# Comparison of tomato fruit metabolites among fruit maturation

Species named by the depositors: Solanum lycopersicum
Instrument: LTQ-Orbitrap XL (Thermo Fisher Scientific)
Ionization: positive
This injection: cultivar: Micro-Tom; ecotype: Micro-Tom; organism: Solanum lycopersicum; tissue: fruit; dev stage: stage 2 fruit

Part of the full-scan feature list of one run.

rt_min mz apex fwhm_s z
0.99 381.116 8.4e4 10 -
0.99 197.081 7.4e4 44 -
0.99 765.135 5.9e4 13 -
0.99 443.095 5.9e4 9 -
0.99 577.900 5.6e4 12 -
0.99 276.938 5.0e4 9 -
0.99 244.022 4.4e4 9 -
0.99 805.187 4.4e4 13 -
0.99 471.091 4.2e4 9 -
0.99 140.071 4.1e4 13 -
1.01 395.067 3.3e5 16 1
1.01 899.236 2.9e5 10 1
1.01 460.973 2.6e5 11 -
1.01 268.946 2.0e5 13 -
1.01 655.097 1.3e5 11 -
1.01 953.179 1.2e5 12 1
1.01 276.108 9.8e4 12 -
1.01 621.180 8.7e4 10 2
1.01 803.090 8.6e4 10 -
1.01 409.028 8.1e4 14 -
1.01 669.154 8.0e4 9 -
1.01 256.030 7.0e4 15 -
1.01 787.103 6.8e4 7 -
1.01 290.095 6.5e4 15 -
1.01 859.132 4.9e4 6 -
1.01 462.971 3.8e4 8 -
1.02 332.074 1.9e5 8 -
1.02 294.118 1.4e5 13 -
1.02 749.147 1.3e5 11 1
1.02 546.135 1.0e5 12 2
1.02 214.071 9.5e4 6 -
1.02 575.130 9.3e4 17 -
1.02 252.027 7.8e4 5 -
1.02 270.037 7.6e4 5 -
1.02 231.017 7.2e4 8 -
1.02 765.123 6.2e4 12 -
1.02 517.003 5.9e4 12 -
1.02 577.864 5.3e4 6 -
1.02 1139.652 5.3e4 7 -
1.02 493.044 5.3e4 11 -
1.02 429.240 4.9e4 9 -
1.02 126.055 4.4e4 7 -
1.04 702.266 2.7e5 12 1
1.04 522.203 2.4e5 15 1
1.04 783.217 9.9e4 15 -
1.04 327.268 8.9e4 9 -
1.04 894.294 8.1e4 12 -
1.04 1044.383 5.0e4 14 -
1.04 578.100 4.4e4 7 -
1.04 569.083 4.4e4 12 -
1.06 307.102 2.1e5 9 -
1.06 302.039 1.7e5 17 -
1.06 552.177 1.2e5 12 -
1.06 505.176 9.9e4 14 -
1.06 181.071 8.6e4 18 -
1.06 479.079 8.5e4 14 -
1.06 523.187 7.6e4 14 -
1.06 554.124 6.1e4 13 -
1.06 577.946 5.6e4 4 -
1.06 230.102 4.0e4 7 -
1.06 298.993 3.8e4 13 -
1.06 656.099 3.8e4 9 -
1.08 214.011 2.0e5 10 -
1.08 259.081 1.8e5 18 -
1.08 223.118 1.6e5 19 -
1.08 383.066 1.3e5 16 2
1.08 685.240 1.1e5 15 -
1.08 931.186 1.0e5 11 1
1.08 397.065 5.2e4 12 -
1.08 287.052 5.2e4 16 -
1.08 356.119 4.4e4 8 -
1.10 751.135 7.8e4 13 -
1.10 398.053 6.9e4 14 -
1.10 212.092 4.6e4 10 -
1.10 286.113 4.5e4 14 -
1.10 578.031 4.1e4 7 -
1.10 588.062 4.0e4 9 -
1.10 238.071 3.9e4 10 -
1.12 113.023 9.3e4 12 -
1.12 161.044 6.8e4 15 -
1.12 210.064 6.6e4 11 -
1.12 131.034 5.7e4 12 -
1.12 505.007 5.5e4 16 -
1.12 296.058 5.2e4 9 -
1.12 579.115 4.7e4 10 -
1.12 206.026 4.5e4 9 -
1.12 360.141 4.4e4 10 -
1.12 159.029 3.9e4 8 -
1.14 426.009 5.5e4 10 -
1.14 417.062 4.9e4 13 -
1.14 327.257 4.7e4 10 -
1.16 619.044 2.3e5 16 1
1.16 212.008 1.1e5 6 -
1.16 603.072 8.3e4 13 -
1.16 607.080 7.6e4 14 -
1.16 555.026 5.5e4 18 -
1.19 810.415 2.9e5 15 -
1.19 325.043 2.5e5 9 -
1.19 397.056 1.2e5 10 -
1.19 330.139 9.6e4 16 -
